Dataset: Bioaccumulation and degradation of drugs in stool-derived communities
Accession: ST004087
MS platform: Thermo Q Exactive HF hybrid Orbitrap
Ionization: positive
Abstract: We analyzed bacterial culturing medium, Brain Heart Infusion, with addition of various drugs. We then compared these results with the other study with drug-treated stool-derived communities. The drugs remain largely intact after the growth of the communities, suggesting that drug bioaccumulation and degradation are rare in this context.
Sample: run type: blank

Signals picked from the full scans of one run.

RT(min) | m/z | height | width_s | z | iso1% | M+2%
0.46 | 199.9753 | 5.1e5 | 2 | - | - | -
0.46 | 174.9533 | 3.8e5 | 10 | - | - | -
0.46 | 130.9666 | 3.0e5 | 4 | - | - | -
0.46 | 130.0976 | 1.5e5 | 9 | - | - | -
0.47 | 267.0427 | 7.6e5 | 3 | - | - | -
0.47 | 259.0166 | 4.9e5 | 2 | - | - | -
0.47 | 147.1128 | 3.9e5 | 5 | - | - | -
0.47 | 199.0005 | 3.8e5 | 13 | - | - | -
0.47 | 244.0269 | 3.4e5 | 2 | - | - | -
0.47 | 184.9893 | 2.2e5 | 2 | - | - | -
0.47 | 213.9830 | 3.5e5 | 5 | - | - | -
0.47 | 268.0268 | 3.0e5 | 2 | - | - | -
0.48 | 300.9206 | 2.4e5 | 17 | - | - | -
0.48 | 201.9993 | 2.4e5 | 6 | - | - | -
0.48 | 160.9727 | 2.2e5 | 17 | - | - | -
0.49 | 147.9837 | 4.0e5 | 18 | - | - | -
0.49 | 681.4831 | 1.4e5 | 3 | - | - | -
0.49 | 121.9663 | 4.5e5 | 9 | - | - | -
0.49 | 212.0005 | 3.4e5 | 2 | - | - | -
0.49 | 95.9738 | 2.4e5 | 15 | - | - | -
0.49 | 251.0473 | 2.3e5 | 2 | - | - | -
0.49 | 318.9076 | 1.7e5 | 7 | - | - | -
0.49 | 708.5112 | 1.6e5 | 5 | - | - | -
0.50 | 208.1809 | 2.8e5 | 5 | - | - | -
0.50 | 77.9993 | 2.8e5 | 9 | - | - | -
0.50 | 196.0480 | 2.7e5 | 6 | - | - | -
0.50 | 205.0172 | 2.4e5 | 14 | - | - | -
0.50 | 259.1388 | 1.5e5 | 3 | - | - | -
0.50 | 271.1173 | 1.5e5 | 2 | - | - | -
0.51 | 248.1492 | 9.3e5 | 2 | - | - | -
0.51 | 209.9460 | 4.1e5 | 18 | - | - | -
0.51 | 99.5126 | 3.9e5 | 6 | - | - | -
0.51 | 227.0914 | 3.6e5 | 2 | - | - | -
0.51 | 145.9545 | 3.4e5 | 19 | - | - | -
0.51 | 181.0145 | 3.2e5 | 17 | - | - | -
0.51 | 98.9619 | 2.5e5 | 5 | - | - | -
0.51 | 96.9616 | 2.3e5 | 19 | - | - | -
0.52 | 97.5147 | 5.3e5 | 9 | - | - | -
0.52 | 224.9883 | 1.7e5 | 5 | - | - | -
0.52 | 163.9906 | 1.5e5 | 18 | - | - | -
0.52 | 113.0170 | 1.3e5 | 2 | - | - | -
0.53 | 298.0735 | 3.2e5 | 2 | - | - | -
0.53 | 312.0528 | 3.0e5 | 3 | - | - | -
0.53 | 313.9286 | 2.2e5 | 9 | - | - | -
0.53 | 253.1798 | 1.8e5 | 4 | - | - | -
0.53 | 163.0753 | 1.7e5 | 4 | - | - | -
0.53 | 214.1015 | 1.5e5 | 5 | - | - | -
0.53 | 112.0759 | 1.5e5 | 7 | - | - | -
0.53 | 72.0449 | 1.4e5 | 7 | - | - | -
0.54 | 112.0182 | 7.2e5 | 16 | - | - | -
0.54 | 172.0055 | 6.2e5 | 2 | - | - | -
0.54 | 325.0482 | 5.6e5 | 3 | - | - | -
0.54 | 401.9567 | 3.5e5 | 2 | - | - | -
0.54 | 429.9519 | 3.5e5 | 2 | - | - | -
0.54 | 109.5218 | 2.7e5 | 11 | - | - | -
0.54 | 120.0257 | 2.7e5 | 5 | - | - | -
0.54 | 107.5176 | 2.6e5 | 8 | - | - | -
0.54 | 284.0216 | 2.5e5 | 2 | - | - | -
0.54 | 501.8820 | 2.3e5 | 2 | - | - | -
0.54 | 239.0113 | 2.2e5 | 2 | - | - | -
0.54 | 182.9621 | 1.7e5 | 8 | - | - | -
0.54 | 140.9912 | 1.4e5 | 13 | - | - | -
0.54 | 211.1441 | 1.3e5 | 5 | - | - | -
0.54 | 212.0369 | 4.2e5 | 2 | - | - | -
0.54 | 236.1492 | 3.0e5 | 2 | - | - | -
0.54 | 196.0168 | 2.3e5 | 14 | - | - | -
0.54 | 197.9850 | 2.2e5 | 2 | - | - | -
0.54 | 325.1630 | 1.7e5 | 5 | - | - | -
0.54 | 116.0821 | 1.6e5 | 8 | - | - | -
0.54 | 171.9930 | 1.5e5 | 8 | - | - | -
0.54 | 464.2492 | 1.4e5 | 3 | - | - | -
0.54 | 95.0495 | 1.4e5 | 11 | - | - | -
0.55 | 190.1186 | 7.7e5 | 2 | - | - | -
0.55 | 142.9912 | 5.8e5 | 20 | - | - | -
0.55 | 300.2016 | 2.9e5 | 7 | - | - | -
0.55 | 152.9949 | 2.5e5 | 19 | - | - | -
0.55 | 256.1755 | 2.1e5 | 6 | - | - | -
0.55 | 336.1654 | 2.0e5 | 2 | - | - | -
0.55 | 182.0222 | 2.0e5 | 11 | - | - | -
0.55 | 190.9783 | 1.9e5 | 13 | - | - | -
0.55 | 310.2224 | 1.9e5 | 5 | - | - | -
0.55 | 114.9673 | 1.4e5 | 12 | - | - | -
0.55 | 182.2935 | 1.3e5 | 14 | - | - | -
0.55 | 141.9277 | 1.1e5 | 13 | - | - | -
0.56 | 212.1004 | 2.5e5 | 4 | - | - | -
0.56 | 136.0216 | 2.3e5 | 114 | - | - | -
0.56 | 233.1383 | 1.8e5 | 3 | - | - | -
0.56 | 100.5103 | 1.8e5 | 11 | - | - | -
0.56 | 229.1070 | 1.6e5 | 5 | - | - | -
0.56 | 271.0942 | 1.6e5 | 7 | - | - | -
0.56 | 304.8917 | 1.5e5 | 13 | - | - | -
0.56 | 183.6807 | 1.2e5 | 14 | - | - | -
0.56 | 182.9757 | 5.7e5 | 14 | - | - | -
0.56 | 354.9320 | 2.5e5 | 17 | - | - | -
0.56 | 409.8205 | 2.4e5 | 10 | - | - | -
0.56 | 366.7978 | 1.6e5 | 13 | - | - | -
0.56 | 334.9097 | 1.4e5 | 5 | - | - | -
0.56 | 115.0949 | 1.2e5 | 72 | - | - | -
0.56 | 331.0773 | 9.4e4 | 2 | - | - | -
0.56 | 503.7532 | 8.6e4 | 7 | - | - | -
0.57 | 195.1228 | 4.8e5 | 26 | - | - | -
0.57 | 341.9237 | 4.6e5 | 19 | - | - | -
0.57 | 433.8191 | 3.9e5 | 14 | - | - | -
0.57 | 99.0140 | 3.7e5 | 3 | - | - | -
0.57 | 182.9408 | 3.6e5 | 8 | - | - | -
0.57 | 196.9565 | 3.6e5 | 3 | - | - | -
0.57 | 180.0219 | 3.0e5 | 22 | - | - | -
0.57 | 170.1175 | 2.9e5 | 3 | - | - | -
0.57 | 170.9851 | 2.4e5 | 19 | - | - | -
0.57 | 183.0280 | 2.3e5 | 6 | - | - | -
0.57 | 143.9809 | 2.0e5 | 15 | - | - | -
0.57 | 98.0139 | 1.9e5 | 10 | - | - | -
0.57 | 155.9937 | 1.6e5 | 15 | - | - | -
0.57 | 111.5217 | 1.4e5 | 7 | - | - | -
0.57 | 98.5141 | 1.3e5 | 5 | - | - | -
0.57 | 155.1180 | 1.3e5 | 9 | - | - | -
0.57 | 94.0655 | 1.3e5 | 13 | - | - | -
0.57 | 215.0879 | 1.2e5 | 5 | - | - | -
0.57 | 298.0373 | 9.2e4 | 4 | - | - | -
0.58 | 157.0352 | 5.4e5 | 3 | - | - | -
0.58 | 80.0210 | 4.0e5 | 4 | - | - | -
0.58 | 217.9772 | 3.5e5 | 3 | - | - | -
0.58 | 377.8293 | 2.3e5 | 7 | - | - | -
0.58 | 63.9983 | 2.1e5 | 3 | - | - | -
0.58 | 324.8763 | 1.7e5 | 3 | - | - | -
0.58 | 108.5178 | 1.7e5 | 5 | - | - | -
0.58 | 182.9691 | 1.7e5 | 8 | - | - | -
0.58 | 144.1383 | 1.7e5 | 6 | - | - | -
0.58 | 144.9887 | 1.3e5 | 3 | - | - | -
0.58 | 134.9563 | 1.3e5 | 3 | - | - | -
0.58 | 137.9985 | 1.3e5 | 9 | - | - | -
0.58 | 183.0092 | 1.2e5 | 11 | - | - | -
0.58 | 141.1386 | 1.0e5 | 3 | - | - | -
0.58 | 110.5221 | 8.5e5 | 6 | - | - | -
0.58 | 355.8762 | 5.1e5 | 12 | - | - | -
0.58 | 365.9029 | 3.3e5 | 4 | - | - | -
0.58 | 120.0479 | 2.3e5 | 3 | - | - | -
0.58 | 158.9724 | 1.5e5 | 13 | - | - | -
0.58 | 68.9942 | 1.5e5 | 15 | - | - | -
0.58 | 61.0112 | 1.5e5 | 4 | - | - | -
0.58 | 199.1079 | 1.1e5 | 5 | - | - | -
0.58 | 309.8952 | 1.1e5 | 13 | - | - | -
0.58 | 328.8924 | 1.1e5 | 5 | - | - | -
0.58 | 372.9782 | 9.9e4 | 4 | - | - | -
0.59 | 256.0267 | 4.0e5 | 3 | - | - | -
0.59 | 239.1489 | 2.5e5 | 7 | - | - | -
0.59 | 84.0448 | 2.2e5 | 28 | - | - | -
0.59 | 183.0008 | 2.1e5 | 7 | - | - | -
0.59 | 175.9828 | 2.0e5 | 3 | - | - | -
0.59 | 203.0913 | 1.6e5 | 2 | - | - | -
0.59 | 231.1703 | 1.2e5 | 4 | - | - | -
0.59 | 304.9021 | 1.2e5 | 11 | - | - | -
0.59 | 360.8206 | 1.1e5 | 9 | - | - | -
0.60 | 79.0247 | 3.0e5 | 4 | - | - | -
0.60 | 398.0942 | 2.1e5 | 5 | - | - | -
0.60 | 225.0151 | 1.6e5 | 7 | - | - | -
0.60 | 96.9722 | 1.5e5 | 11 | - | - | -
0.60 | 82.2291 | 8.9e4 | 2 | - | - | -
0.60 | 185.1147 | 8.7e4 | 9 | - | - | -
0.61 | 182.9948 | 5.4e5 | 21 | - | - | -
0.61 | 345.9306 | 2.6e5 | 2 | - | - | -
0.61 | 168.1231 | 1.3e5 | 13 | - | - | -
0.61 | 163.1287 | 1.0e5 | 4 | - | - | -
0.61 | 132.1298 | 7.8e4 | 8 | - | - | -
0.61 | 136.1121 | 4.4e5 | 4 | - | - | -
0.61 | 333.1918 | 3.2e5 | 9 | - | - | -
0.61 | 342.0638 | 1.7e5 | 5 | - | - | -
0.61 | 314.8497 | 1.4e5 | 10 | - | - | -
0.61 | 304.9165 | 1.3e5 | 8 | - | - | -
0.61 | 126.1366 | 1.2e5 | 5 | - | - | -
0.61 | 681.4837 | 9.0e4 | 3 | - | - | -
0.61 | 145.0143 | 8.9e4 | 8 | - | - | -
0.62 | 264.1441 | 4.5e5 | 6 | - | - | -
0.62 | 216.0948 | 1.6e5 | 7 | - | - | -
0.62 | 144.9502 | 1.1e5 | 8 | - | - | -
0.62 | 214.0319 | 1.0e5 | 15 | - | - | -
0.62 | 223.0535 | 7.8e4 | 3 | - | - | -
0.62 | 108.0560 | 7.0e4 | 4 | - | - | -
0.63 | 98.0716 | 2.8e5 | 13 | - | - | -
0.63 | 133.0608 | 1.3e5 | 9 | - | - | -
0.63 | 112.9562 | 1.2e5 | 12 | - | - | -
0.63 | 287.8984 | 1.1e5 | 7 | - | - | -
0.63 | 507.7497 | 1.1e5 | 9 | - | - | -
0.63 | 208.1273 | 8.4e4 | 10 | - | - | -
0.63 | 124.0758 | 2.6e5 | 5 | - | - | -
0.63 | 198.1767 | 1.9e5 | 9 | - | - | -
0.63 | 144.9885 | 1.5e5 | 6 | - | - | -
0.63 | 263.0576 | 9.6e4 | 3 | - | - | -
0.63 | 113.0170 | 9.4e4 | 10 | - | - | -
0.63 | 133.0319 | 8.8e4 | 4 | - | - | -
0.64 | 153.0110 | 1.2e5 | 8 | - | - | -
0.64 | 141.9896 | 1.1e5 | 8 | - | - | -
0.64 | 294.1911 | 1.1e5 | 6 | - | - | -
0.64 | 395.7952 | 1.0e5 | 8 | - | - | -
0.64 | 110.0716 | 8.9e4 | 8 | - | - | -
0.64 | 258.1100 | 6.6e4 | 2 | - | - | -
0.65 | 318.8867 | 5.0e5 | 12 | - | - | -
0.65 | 320.8843 | 2.4e5 | 11 | - | - | -
0.65 | 478.8224 | 1.7e5 | 8 | - | - | -
0.65 | 204.9915 | 1.4e5 | 10 | - | - | -
0.65 | 196.1591 | 1.2e5 | 2 | - | - | -
0.65 | 385.2454 | 8.4e4 | 2 | - | - | -
0.65 | 224.9883 | 1.3e5 | 8 | - | - | -
0.65 | 139.0503 | 1.3e5 | 8 | - | - | -
0.65 | 435.8190 | 9.7e4 | 6 | - | - | -
0.65 | 273.0532 | 8.9e4 | 10 | - | - | -
0.66 | 184.5398 | 9.7e4 | 2 | - | - | -
0.66 | 205.0859 | 9.4e4 | 9 | - | - | -
0.67 | 336.8027 | 2.8e5 | 15 | - | - | -
0.67 | 214.1014 | 2.2e5 | 6 | - | - | -
0.67 | 242.0109 | 2.1e5 | 2 | - | - | -
0.67 | 201.9992 | 2.0e5 | 5 | - | - | -
0.67 | 264.8730 | 1.8e5 | 10 | - | - | -
0.67 | 90.5074 | 1.4e5 | 12 | - | - | -
0.67 | 460.2692 | 1.2e5 | 7 | - | - | -
0.67 | 214.1475 | 1.1e5 | 31 | - | - | -
0.67 | 232.0267 | 1.1e5 | 6 | - | - | -
0.67 | 437.8131 | 1.1e5 | 5 | - | - | -
0.67 | 115.9643 | 1.1e5 | 5 | - | - | -
0.67 | 331.0018 | 1.0e5 | 4 | - | - | -
0.67 | 99.0807 | 9.0e4 | 5 | - | - | -
0.67 | 709.5139 | 8.0e4 | 7 | - | - | -
0.67 | 221.9939 | 7.8e4 | 5 | - | - | -
0.68 | 299.9126 | 4.7e5 | 7 | - | - | -
0.68 | 182.9700 | 1.9e5 | 3 | - | - | -
0.68 | 201.9758 | 1.3e5 | 5 | - | - | -
0.68 | 187.9807 | 8.5e4 | 6 | - | - | -
0.68 | 137.0710 | 7.6e4 | 5 | - | - | -
0.68 | 110.5220 | 6.0e5 | 3 | - | - | -
0.68 | 182.9976 | 2.0e5 | 15 | - | - | -
0.68 | 396.9028 | 1.6e5 | 13 | - | - | -
0.68 | 208.1909 | 1.1e5 | 3 | - | - | -
0.68 | 320.2065 | 1.1e5 | 4 | - | - | -
0.68 | 168.9196 | 1.1e5 | 5 | - | - | -
0.69 | 107.0705 | 9.0e5 | 45 | - | - | -
0.69 | 199.9753 | 6.9e5 | 7 | - | - | -
0.69 | 302.9157 | 3.5e5 | 13 | - | - | -
0.69 | 129.0660 | 1.9e5 | 25 | - | - | -
0.69 | 437.7961 | 1.6e5 | 9 | - | - | -
0.69 | 225.0151 | 1.5e5 | 6 | - | - | -
0.69 | 163.9650 | 1.0e5 | 7 | - | - | -
0.69 | 196.2198 | 9.5e4 | 25 | - | - | -
0.69 | 277.8602 | 8.8e4 | 7 | - | - | -
0.69 | 141.1386 | 7.8e4 | 4 | - | - | -
0.70 | 237.1961 | 2.6e5 | 4 | - | - | -
0.70 | 276.8968 | 9.2e4 | 7 | - | - | -
0.70 | 172.1527 | 8.8e4 | 7 | - | - | -
0.70 | 167.0816 | 8.5e4 | 4 | - | - | -
0.70 | 194.1176 | 1.6e5 | 6 | - | - | -
0.70 | 241.0019 | 1.2e5 | 7 | - | - | -
0.71 | 331.0774 | 1.8e5 | 8 | - | - | -
0.71 | 404.8159 | 1.5e5 | 11 | - | - | -
0.71 | 111.5220 | 1.3e5 | 7 | - | - | -
0.71 | 157.0060 | 1.2e5 | 11 | - | - | -
0.71 | 82.0656 | 7.1e4 | 4 | - | - | -
0.71 | 117.0741 | 7.0e4 | 9 | - | - | -
0.71 | 263.0577 | 6.3e4 | 4 | - | - | -
0.72 | 331.9152 | 2.4e5 | 4 | - | - | -
0.72 | 105.9542 | 2.3e5 | 15 | - | - | -
0.72 | 184.9893 | 2.2e5 | 14 | - | - | -
0.72 | 196.1207 | 8.6e4 | 5 | - | - | -
0.72 | 182.9380 | 2.9e5 | 8 | - | - | -
0.72 | 233.1120 | 1.3e5 | 11 | - | - | -
0.72 | 220.1696 | 1.1e5 | 19 | - | - | -
0.72 | 109.0763 | 9.7e4 | 5 | - | - | -
0.72 | 185.0923 | 8.4e4 | 5 | - | - | -
0.72 | 146.0601 | 8.4e4 | 5 | - | - | -
0.72 | 169.0972 | 7.2e4 | 2 | - | - | -
0.72 | 203.1263 | 6.9e4 | 7 | - | - | -
0.73 | 99.0141 | 4.2e5 | 10 | - | - | -
0.73 | 167.1008 | 2.3e5 | 20 | - | - | -
0.73 | 143.0816 | 1.8e5 | 79 | - | - | -
0.73 | 429.4048 | 1.5e5 | 23 | - | - | -
0.73 | 234.0973 | 1.2e5 | 5 | - | - | -
0.73 | 131.9300 | 1.0e5 | 10 | - | - | -
0.73 | 126.1366 | 9.2e4 | 7 | - | - | -
0.73 | 239.1488 | 8.8e4 | 8 | - | - | -
0.73 | 141.9897 | 8.5e4 | 15 | - | - | -
0.73 | 98.9704 | 8.1e4 | 3 | - | - | -
0.74 | 99.0556 | 1.5e5 | 20 | - | - | -
0.74 | 201.9992 | 1.3e5 | 10 | - | - | -
0.74 | 101.0794 | 1.0e5 | 10 | - | - | -
0.74 | 121.1014 | 8.7e4 | 5 | - | - | -
0.75 | 110.5221 | 6.3e5 | 6 | - | - | -
0.75 | 187.1265 | 1.0e5 | 5 | - | - | -
0.75 | 183.0321 | 2.0e5 | 5 | - | - | -
0.75 | 108.5178 | 1.1e5 | 8 | - | - | -
0.75 | 111.5221 | 9.9e4 | 3 | - | - | -
0.75 | 154.1226 | 9.4e4 | 3 | - | - | -
0.75 | 415.2111 | 6.6e4 | 3 | - | - | -
0.76 | 116.0821 | 1.1e5 | 23 | - | - | -
0.76 | 140.1070 | 8.2e4 | 5 | - | - | -
0.76 | 131.0816 | 8.0e4 | 4 | - | - | -
0.76 | 271.1665 | 7.9e4 | 4 | - | - | -
0.76 | 131.5336 | 7.6e4 | 3 | - | - | -
0.77 | 269.0219 | 2.8e5 | 2 | - | - | -
0.77 | 566.5699 | 1.6e5 | 67 | - | - | -
0.77 | 373.9258 | 1.5e5 | 2 | - | - | -
0.77 | 593.5980 | 8.8e4 | 3 | - | - | -
0.77 | 87.0557 | 8.8e4 | 3 | - | - | -
0.77 | 165.0912 | 7.9e4 | 5 | - | - | -
0.77 | 227.9954 | 3.2e5 | 2 | - | - | -
0.77 | 183.9848 | 3.1e5 | 9 | - | - | -
0.77 | 99.0140 | 3.0e5 | 7 | - | - | -
0.77 | 503.8842 | 1.1e5 | 6 | - | - | -
0.77 | 197.1675 | 8.9e4 | 3 | - | - | -
0.77 | 279.0368 | 8.5e4 | 3 | - | - | -
0.77 | 234.0576 | 7.2e4 | 4 | - | - | -
0.77 | 83.0859 | 6.6e4 | 4 | - | - | -
0.78 | 130.1591 | 4.2e5 | 12 | - | - | -
0.78 | 299.0485 | 2.1e5 | 7 | - | - | -
0.78 | 290.1600 | 8.4e4 | 5 | - | - | -
0.79 | 277.0795 | 2.5e5 | 5 | - | - | -
0.79 | 663.4535 | 1.9e5 | 15 | - | - | -
0.79 | 216.0954 | 1.4e5 | 27 | - | - | -
0.79 | 105.0701 | 8.3e4 | 4 | - | - | -
0.79 | 229.1547 | 7.7e4 | 3 | - | - | -
0.79 | 450.0656 | 5.5e5 | 2 | 2 | 59 | -
0.79 | 661.1145 | 5.4e5 | 3 | 1 | 50 | -
0.79 | 502.8819 | 4.1e5 | 8 | - | - | -
0.79 | 523.0310 | 3.7e5 | 5 | 1 | 31 | -
0.79 | 123.0967 | 3.2e5 | 4 | - | - | -
0.79 | 423.9777 | 3.2e5 | 7 | 1 | 39 | -
0.79 | 564.0569 | 2.5e5 | 5 | 1 | 42 | 28
0.79 | 325.0651 | 1.4e5 | 5 | - | - | -
0.79 | 449.0679 | 1.4e5 | 3 | 2 | 56 | -
0.79 | 640.9658 | 1.4e5 | 4 | - | - | -
0.79 | 348.0303 | 1.3e5 | 6 | - | - | -
0.79 | 216.0964 | 1.2e5 | 4 | - | - | -
0.79 | 320.0629 | 1.1e5 | 2 | - | - | -
0.79 | 668.9607 | 9.6e4 | 4 | - | - | -
0.79 | 140.1263 | 8.0e4 | 4 | - | - | -
0.79 | 290.2690 | 6.5e4 | 4 | - | - | -
0.80 | 298.0534 | 8.0e5 | 5 | 1 | 14 | -
0.80 | 285.0217 | 7.4e5 | 5 | - | - | -
0.80 | 326.0483 | 4.7e5 | 5 | 1 | 17 | -
0.80 | 242.0111 | 3.8e5 | 10 | - | - | -
0.80 | 445.0878 | 3.5e5 | 4 | - | - | -
0.80 | 339.0800 | 3.3e5 | 5 | - | - | -
0.80 | 319.0741 | 2.7e5 | 5 | - | - | -
0.80 | 384.9465 | 2.3e5 | 7 | - | - | -
0.80 | 464.1324 | 2.3e5 | 4 | - | - | -
0.80 | 340.0750 | 2.3e5 | 7 | - | - | -
0.80 | 385.0738 | 2.2e5 | 3 | - | - | -
0.80 | 421.1105 | 2.1e5 | 4 | - | - | -
0.80 | 402.9570 | 2.0e5 | 8 | - | - | -
0.80 | 278.0475 | 1.9e5 | 6 | - | - | -
0.80 | 260.1255 | 1.8e5 | 5 | - | - | -
0.80 | 541.0408 | 1.6e5 | 5 | - | - | -
0.80 | 238.0533 | 1.6e5 | 4 | - | - | -
0.80 | 316.0195 | 1.5e5 | 6 | - | - | -
0.80 | 111.0685 | 1.4e5 | 5 | - | - | -
0.80 | 279.0455 | 1.2e5 | 3 | - | - | -
0.80 | 504.8806 | 1.2e5 | 8 | - | - | -
0.80 | 184.1333 | 8.9e4 | 9 | - | - | -
0.80 | 235.1191 | 8.1e4 | 2 | - | - | -
0.80 | 140.9912 | 8.0e4 | 2 | - | - | -
0.80 | 143.9625 | 7.8e4 | 16 | - | - | -
0.80 | 370.1105 | 7.6e4 | 2 | - | - | -
0.80 | 807.0456 | 7.5e4 | 3 | - | - | -
0.80 | 195.0270 | 7.2e4 | 5 | - | - | -
0.80 | 179.1065 | 6.9e4 | 5 | - | - | -
0.81 | 429.9690 | 1.6e5 | 6 | - | - | -
0.81 | 422.0988 | 1.4e5 | 3 | - | - | -
0.81 | 231.1704 | 1.3e5 | 16 | - | - | -
0.81 | 279.0799 | 1.3e5 | 4 | - | - | -
0.81 | 91.0587 | 1.2e5 | 3 | - | - | -
0.81 | 184.0906 | 1.1e5 | 4 | - | - | -
0.81 | 258.1102 | 1.0e5 | 3 | - | - | -
0.81 | 153.0110 | 9.8e4 | 10 | - | - | -
0.81 | 182.1538 | 9.6e4 | 4 | - | - | -
0.81 | 114.9649 | 9.5e4 | 9 | - | - | -
0.81 | 391.2842 | 9.1e4 | 18 | - | - | -
0.81 | 169.0970 | 7.9e4 | 5 | - | - | -
0.81 | 133.0319 | 7.5e4 | 9 | - | - | -
0.81 | 215.1390 | 7.4e4 | 2 | - | - | -
0.81 | 274.2740 | 3.5e5 | 6 | - | - | -
0.81 | 182.9774 | 2.7e5 | 9 | - | - | -
0.81 | 329.1752 | 1.9e5 | 2 | - | - | -
0.81 | 198.1767 | 1.8e5 | 5 | - | - | -
0.81 | 237.0563 | 1.6e5 | 4 | - | - | -
0.81 | 250.1286 | 1.3e5 | 7 | - | - | -
0.81 | 212.1181 | 1.3e5 | 17 | - | - | -
0.81 | 158.9723 | 1.1e5 | 13 | - | - | -
0.81 | 224.9959 | 1.0e5 | 7 | - | - | -
0.81 | 170.0964 | 9.6e4 | 48 | - | - | -
0.81 | 167.0816 | 9.5e4 | 4 | - | - | -
0.81 | 171.1380 | 9.3e4 | 9 | - | - | -
0.81 | 230.2479 | 8.7e4 | 6 | - | - | -
0.81 | 278.1597 | 8.5e4 | 3 | - | - | -
0.81 | 235.1539 | 8.2e4 | 4 | - | - | -
0.81 | 154.0863 | 8.2e4 | 6 | - | - | -
0.81 | 134.1176 | 8.1e4 | 2 | - | - | -
0.81 | 197.1174 | 7.4e4 | 3 | - | - | -
0.82 | 307.0036 | 3.1e5 | 7 | - | - | -
0.82 | 415.9440 | 1.7e5 | 7 | - | - | -
0.82 | 117.1469 | 1.5e5 | 5 | - | - | -
0.82 | 142.9559 | 9.3e4 | 5 | - | - | -
0.82 | 88.1141 | 8.8e4 | 4 | - | - | -
0.82 | 380.3370 | 7.7e4 | 2 | - | - | -
